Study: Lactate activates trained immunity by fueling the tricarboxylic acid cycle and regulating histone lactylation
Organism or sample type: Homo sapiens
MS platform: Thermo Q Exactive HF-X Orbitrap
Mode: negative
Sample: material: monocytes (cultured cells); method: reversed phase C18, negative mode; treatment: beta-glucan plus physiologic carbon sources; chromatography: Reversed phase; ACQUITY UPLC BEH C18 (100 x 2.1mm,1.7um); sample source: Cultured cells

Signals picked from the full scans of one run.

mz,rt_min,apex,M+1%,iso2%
199.0232,2.65,1.3e4,-,-
421.0354,2.65,1.0e4,-,-
221.0930,2.66,1.7e4,-,-
238.0832,2.67,4.3e4,10,-
232.0283,2.67,2.0e4,-,-
226.0212,2.67,1.2e4,-,-
352.0706,2.68,1.0e4,-,-
122.0248,2.70,6.1e4,-,-
146.9613,2.70,5.2e4,-,-
230.0490,2.70,4.9e4,12,-
251.1035,2.70,4.0e4,13,-
170.0824,2.70,2.4e4,-,-
165.0783,2.70,1.3e4,-,-
176.0387,2.70,1.2e4,-,-
124.0074,2.71,1.8e5,-,-
242.8725,2.71,4.3e4,-,-
240.8706,2.72,1.1e5,-,-
220.0284,2.72,4.3e4,10,-
210.0263,2.72,3.1e4,-,-
237.8710,2.72,7.2e4,-,-
233.0123,2.72,3.4e4,-,-
246.0439,2.72,1.9e4,-,-
304.9137,2.74,1.4e4,-,-
239.1036,2.74,1.1e4,-,-
289.0496,2.74,1.4e4,-,-
262.0751,2.76,1.0e4,-,-
140.9862,2.77,3.1e4,-,-
145.0507,2.77,4.0e4,-,-
231.0807,2.77,1.6e4,-,-
320.8862,2.78,1.3e4,-,-
124.0074,2.79,2.2e5,-,-
239.8713,2.79,4.0e4,-,-
167.0562,2.79,1.7e4,-,-
206.0491,2.79,1.2e4,-,-
179.0350,2.79,1.2e4,-,-
266.0336,2.79,1.1e4,-,-
261.0547,2.79,1.0e4,-,-
277.0594,2.80,1.9e5,11,29
241.0829,2.80,1.8e5,11,-
287.0882,2.80,1.1e5,12,-
122.0248,2.80,6.4e4,-,-
266.0701,2.80,4.5e4,-,-
262.0387,2.80,2.4e4,-,-
102.9568,2.80,1.5e4,-,-
181.9918,2.80,1.4e4,-,-
125.0357,2.81,3.4e4,-,-
304.0784,2.81,1.9e4,-,-
357.0889,2.81,1.6e4,-,-
199.0070,2.81,1.4e4,-,-
135.0313,2.81,2.0e4,-,-
220.0648,2.82,3.0e4,-,-
264.0544,2.82,2.4e4,-,-
341.0845,2.83,1.7e5,11,6
151.0263,2.83,1.2e5,-,-
188.0929,2.83,3.4e4,-,-
260.0231,2.83,1.3e4,-,-
294.0650,2.83,1.2e4,-,-
234.0440,2.84,1.9e5,8,4
240.9107,2.84,4.8e4,-,-
145.0507,2.84,3.4e4,-,-
135.0313,2.84,2.1e4,-,-
202.0543,2.84,1.7e4,-,-
291.0653,2.85,1.8e4,14,-
173.9947,2.86,1.3e5,-,-
93.0345,2.86,3.7e4,-,-
178.0510,2.86,2.9e4,-,-
172.9969,2.86,1.2e4,-,-
174.9872,2.88,1.1e5,7,-
112.9857,2.88,1.0e5,-,-
296.0807,2.88,1.3e4,-,-
112.0517,2.89,1.5e5,-,-
296.0998,2.89,6.3e4,13,-
138.9877,2.89,1.9e4,-,-
208.0647,2.89,1.1e4,-,-
224.0597,2.90,5.9e4,7,-
146.9613,2.90,5.3e4,-,-
112.9857,2.91,1.0e5,-,-
174.9956,2.91,2.1e4,-,-
179.0543,2.91,1.9e4,-,-
135.0313,2.91,1.9e4,-,-
242.9433,2.91,1.3e4,-,-
164.9273,2.91,1.0e4,-,-
93.0346,2.92,5.8e4,7,-
173.9910,2.92,2.0e4,-,-
174.9872,2.92,1.1e5,-,-
269.0091,2.92,3.5e4,-,-
140.9862,2.93,3.0e4,-,-
187.8610,2.93,1.6e4,-,-
164.8362,2.93,1.5e4,-,-
182.0459,2.94,8.5e4,-,-
245.0599,2.94,6.3e4,11,-
88.0404,2.94,5.3e4,-,-
202.0121,2.95,1.2e4,-,-
178.0510,2.96,2.0e5,-,-
292.1187,2.96,4.5e4,22,-
137.0245,2.96,4.0e4,9,-
217.0174,2.96,2.4e4,-,-
180.0666,2.96,2.2e4,-,-
458.1790,2.96,1.0e4,-,-
210.0883,2.96,9.4e4,11,-
204.0221,2.96,1.6e4,-,-
203.0174,2.96,1.3e4,-,-
392.9340,2.96,1.2e4,-,-
251.0783,2.96,1.0e4,-,-
288.9698,2.97,4.3e4,11,-
182.0460,2.98,1.1e5,8,-
208.1139,2.98,9.2e4,-,-
112.9857,2.98,8.7e4,-,-
312.0948,2.98,7.2e4,12,-
302.0659,2.98,3.5e4,12,35
296.1137,2.98,3.1e4,16,-
525.9741,2.98,2.6e4,25,84
211.9857,2.98,1.9e4,-,-
266.0891,2.98,1.7e4,-,-
138.0561,2.99,1.3e4,-,-
175.0248,2.99,1.2e4,-,-
122.0248,3.00,7.1e4,-,-
94.0298,3.00,2.0e4,-,-
390.9369,3.00,1.2e4,-,-
326.9438,3.01,2.5e5,8,10
286.9728,3.01,7.0e4,-,-
648.9051,3.01,1.5e4,-,-
650.9018,3.01,1.4e4,-,-
209.9899,3.02,2.4e5,5,-
112.9857,3.02,7.8e4,-,-
385.9452,3.02,2.4e4,9,86
213.0050,3.02,1.5e4,-,-
165.0558,3.03,2.1e4,-,-
164.0355,3.03,1.5e4,-,-
207.1076,3.04,1.2e4,-,-
208.1139,3.05,1.8e5,12,-
94.9806,3.06,6.7e4,-,-
255.0442,3.06,3.0e4,-,-
316.1512,3.07,9.8e3,-,-
124.0074,3.07,1.7e5,-,-
88.0404,3.07,5.4e4,-,-
264.0544,3.07,2.2e4,-,-
275.0704,3.07,1.1e4,-,-
310.0600,3.08,2.1e4,-,-
218.9968,3.08,1.1e4,-,-
401.0276,3.08,1.0e4,-,-
333.0403,3.09,2.9e4,18,-
204.0800,3.09,1.2e4,-,-
288.0598,3.09,1.1e4,-,-
271.0697,3.09,6.3e4,16,-
349.0127,3.09,3.1e4,-,-
116.0506,3.09,2.1e4,-,-
429.1541,3.09,1.8e4,34,-
335.0917,3.09,1.4e4,-,-
261.0409,3.10,1.3e4,-,-
260.0595,3.10,1.1e4,-,-
209.1043,3.11,3.2e4,10,-
292.0494,3.11,2.2e4,-,-
271.0754,3.12,4.6e4,12,-
246.0439,3.12,3.5e4,10,-
273.0548,3.12,1.4e4,-,-
245.0808,3.12,9.9e3,-,-
131.0714,3.12,9.8e3,-,-
263.0969,3.13,7.8e4,14,6
281.1075,3.14,4.3e4,14,-
250.0388,3.15,2.0e4,-,-
291.0654,3.15,1.3e4,-,-
233.0864,3.15,1.0e4,-,-
231.0443,3.15,9.9e3,-,-
135.0313,3.15,1.8e4,-,-
188.0354,3.15,1.3e4,-,-
94.0298,3.18,1.6e4,-,-
124.0074,3.19,2.4e5,-,-
238.8699,3.19,7.7e4,-,-
122.0248,3.19,6.5e4,-,-
111.0200,3.20,5.8e4,-,-
247.0279,3.20,2.6e4,11,-
206.0492,3.20,1.6e4,-,-
227.0131,3.20,1.4e4,-,-
374.0866,3.20,1.3e4,-,-
208.0648,3.20,1.2e4,-,-
240.0988,3.20,1.1e4,-,-
167.0211,3.20,2.1e4,-,-
122.0248,3.21,6.6e4,-,-
146.9613,3.21,5.3e4,-,-
235.0215,3.22,1.4e4,-,-
124.0074,3.23,2.3e5,-,-
204.0665,3.23,4.1e4,12,-
273.0911,3.23,2.8e4,13,-
122.0248,3.26,7.1e4,-,-
135.0313,3.26,2.0e4,-,-
94.9806,3.26,6.1e4,-,-
292.1187,3.26,4.4e4,-,-
145.0507,3.27,3.6e4,-,-
310.1155,3.27,1.8e4,-,-
102.9488,3.28,2.8e4,-,-
411.1268,3.29,1.7e4,-,-
175.9595,3.31,1.2e4,-,-
122.0248,3.31,6.9e4,-,-
582.1912,3.31,2.2e4,24,-
190.0510,3.31,2.1e4,-,-
135.0314,3.31,2.1e4,-,-
263.0670,3.32,4.1e4,13,-
299.0437,3.32,2.0e4,12,37
263.0162,3.32,1.6e4,-,-
326.0628,3.32,1.1e4,-,-
238.8699,3.33,6.9e4,-,-
145.0507,3.33,3.4e4,-,-
186.1136,3.33,3.4e4,-,-
365.1387,3.33,9.8e3,-,-
146.9613,3.33,6.0e4,-,-
229.1556,3.35,1.1e4,-,-
203.0020,3.36,1.1e4,-,-
212.0928,3.37,1.1e4,-,-
280.0857,3.38,2.7e4,-,-
74.0247,3.39,2.2e4,-,-
244.0646,3.39,1.7e4,-,-
263.1034,3.39,9.8e4,14,-
122.0248,3.39,7.2e4,-,-
260.0537,3.40,1.8e4,-,-
246.0439,3.41,1.4e4,-,-
369.1336,3.42,1.0e4,-,-
154.9475,3.43,3.5e4,-,-
278.0701,3.44,5.1e4,12,6
172.0980,3.44,3.2e4,13,-
194.0822,3.44,3.1e4,12,-
546.2593,3.44,1.9e4,28,-
145.0507,3.46,3.2e4,10,-
102.9488,3.46,2.7e4,-,-
146.9613,3.47,5.7e4,-,-
256.1300,3.47,1.1e4,-,-
220.8531,3.47,1.2e4,-,-
331.1297,3.48,1.1e4,-,-
283.0820,3.49,5.4e4,12,-
230.8819,3.49,1.2e4,-,-
242.9433,3.50,1.9e4,-,-
212.0022,3.50,1.5e4,-,-
118.9663,3.50,1.2e4,-,-
226.1196,3.51,1.2e5,11,-
161.0456,3.51,3.5e4,-,-
224.0419,3.52,1.3e4,-,-
274.9228,3.53,2.7e4,-,-
190.8979,3.53,1.4e4,-,-
266.0700,3.53,1.2e4,-,-
191.9949,3.53,1.1e4,-,-
146.9387,3.54,9.6e4,-,-
230.0490,3.54,4.2e4,15,-
218.0491,3.54,2.2e4,-,-
272.9257,3.54,2.0e4,-,-
276.9195,3.54,1.6e4,-,-
294.0841,3.55,8.4e4,13,-
134.0473,3.56,1.1e5,7,-
248.0787,3.56,6.5e4,11,-
284.0553,3.56,4.5e4,11,34
153.0194,3.56,2.2e4,-,-
122.0248,3.56,7.4e4,-,-
248.0596,3.56,3.0e4,12,-
304.9137,3.56,1.3e4,-,-
180.8997,3.56,1.2e4,-,-
191.9463,3.56,1.0e4,-,-
246.0438,3.57,9.9e3,-,-
320.8862,3.58,1.5e4,-,-
140.9862,3.59,2.4e4,-,-
160.0405,3.59,2.3e4,-,-
187.8610,3.59,2.4e4,-,-
244.0647,3.59,1.2e4,-,-
104.9539,3.60,1.1e4,-,-
280.0857,3.61,4.1e4,13,-
132.9821,3.61,9.7e3,-,-
201.1132,3.62,2.0e4,-,-
129.9759,3.62,1.8e4,-,-
119.9470,3.62,9.8e3,-,-
102.9568,3.62,3.2e4,-,-
229.1556,3.62,1.9e4,-,-
112.9857,3.63,1.8e5,-,-
212.9159,3.64,1.7e4,-,-
146.9660,3.64,1.4e4,-,-
164.9273,3.64,1.1e4,-,-
135.0313,3.64,1.6e4,-,-
261.0435,3.65,1.0e4,-,-
194.0935,3.66,1.1e5,11,-
160.8422,3.66,6.9e4,-,-
189.8581,3.66,1.5e4,-,-
183.0047,3.66,2.7e4,-,-
162.8392,3.67,6.9e4,-,-
184.0979,3.67,3.1e4,10,-
164.8362,3.67,2.2e4,-,-
227.1400,3.67,1.4e4,-,-
242.9078,3.67,1.1e4,-,-
234.9149,3.68,2.6e4,-,-
232.9179,3.68,2.5e4,-,-
274.0387,3.68,1.6e4,-,-
322.0600,3.68,1.3e4,-,-
281.0632,3.69,1.2e4,-,-
240.8706,3.70,9.6e4,-,-
217.9950,3.70,3.2e4,7,9
87.0087,3.70,2.3e4,-,-
159.1028,3.70,1.6e4,-,-
105.0192,3.70,1.2e4,-,-
145.0507,3.70,3.6e4,-,-
140.9862,3.70,2.1e4,-,-
167.0562,3.70,1.6e4,-,-
245.0122,3.70,1.3e4,-,-
161.0457,3.71,4.1e4,-,-
330.9187,3.71,1.3e4,28,48
331.1331,3.71,1.0e4,-,-
112.0517,3.72,1.9e5,-,-
75.0087,3.72,7.8e4,-,-
111.0200,3.72,5.7e4,-,-
169.0871,3.72,1.1e4,-,-
868.1067,3.72,1.7e4,38,-
437.0865,3.72,1.3e4,23,-
884.0788,3.72,1.2e4,51,-
246.0439,3.73,1.5e5,9,4
218.0491,3.73,1.2e5,10,4
806.1351,3.73,1.0e5,29,7
122.0248,3.73,7.6e4,-,-
323.0883,3.73,7.0e4,15,-
87.1302,3.73,5.8e4,-,-
191.0198,3.73,5.4e4,6,-
96.9601,3.73,4.2e4,-,-
803.1265,3.73,2.4e4,62,-
112.9373,3.73,1.6e4,-,-
196.0400,3.73,1.4e4,-,-
806.6366,3.73,1.3e4,-,-
814.1181,3.73,1.1e4,58,-
343.9948,3.73,1.1e4,-,-
87.2417,3.73,9.7e3,-,-
116.0717,3.74,5.5e4,-,-
811.1125,3.74,2.4e4,87,-
193.0506,3.74,2.0e4,-,-
822.1054,3.74,1.4e4,63,-
188.0387,3.74,1.2e4,-,-
145.0871,3.74,1.0e4,-,-
253.1079,3.76,1.1e4,-,-
122.0248,3.76,7.5e4,-,-
88.0404,3.76,4.5e4,-,-
203.0020,3.76,3.1e4,-,-
208.9345,3.76,2.6e4,-,-
306.0287,3.76,2.5e4,15,-
216.0335,3.77,9.2e4,8,5
206.0822,3.77,8.1e4,12,-
96.9696,3.77,3.9e4,-,-
105.0193,3.77,1.4e4,-,-
215.1124,3.78,1.1e4,-,-
124.0074,3.79,1.6e5,-,-
146.9613,3.79,5.5e4,-,-
135.0314,3.79,1.5e4,-,-
151.0262,3.80,6.6e4,-,-
140.9862,3.80,1.9e4,-,-
157.0871,3.80,1.3e4,-,-
225.0224,3.80,1.3e4,-,-
187.1168,3.81,2.5e4,-,-
88.0404,3.82,5.3e4,6,-
147.0300,3.82,1.1e4,-,-
124.0404,3.83,6.8e4,-,-
184.0979,3.83,6.3e4,10,-
111.0200,3.83,5.6e4,-,-
161.0456,3.83,3.7e4,-,-
145.0507,3.83,2.9e4,10,-
124.0074,3.83,1.6e5,-,-
112.0517,3.83,1.6e5,-,-
146.9660,3.83,1.9e4,-,-
304.9137,3.83,1.2e4,-,-
151.0262,3.84,6.1e4,8,-
230.0490,3.85,1.5e4,-,-
263.0969,3.85,9.8e3,-,-
145.0507,3.85,3.3e4,-,-
202.1085,3.86,1.0e5,11,-
140.9862,3.86,2.0e4,-,-
220.8531,3.87,1.1e4,-,-
243.0443,3.87,9.7e3,-,-
260.0594,3.88,2.8e4,12,-
88.0404,3.90,5.3e4,-,-
126.0310,3.90,3.6e4,-,-
124.0074,3.91,1.6e5,3,-
146.9613,3.91,5.4e4,-,-
94.9806,3.91,4.7e4,-,-
317.0811,3.91,4.3e4,11,-
145.0507,3.91,3.1e4,-,-
201.1132,3.91,3.1e4,9,-
96.9696,3.92,4.1e4,-,-
295.0392,3.92,2.3e4,-,-
140.9862,3.92,2.0e4,-,-
190.9915,3.93,1.1e4,-,-
145.0507,3.94,2.6e4,-,-
346.0577,3.96,9.7e3,-,-
124.0074,3.97,1.3e5,-,-
88.0404,3.97,5.3e4,-,-
146.9387,3.97,9.0e4,-,-
146.9613,3.98,5.5e4,-,-
159.1028,3.98,2.0e4,-,-
318.0651,3.99,1.0e4,-,-
262.0387,3.99,6.5e4,8,5
313.0993,3.99,1.3e4,-,-
455.0970,4.00,1.9e5,18,2
140.9862,4.00,1.8e4,-,-
277.1225,4.00,1.4e4,-,-
523.0839,4.00,1.3e4,-,-
213.9638,4.02,1.0e4,-,-
175.0976,4.03,2.1e4,-,-
230.8684,4.05,9.6e4,-,-
294.0551,4.05,3.1e4,13,-
145.0507,4.05,3.0e4,10,-
437.0864,4.06,1.6e4,24,-
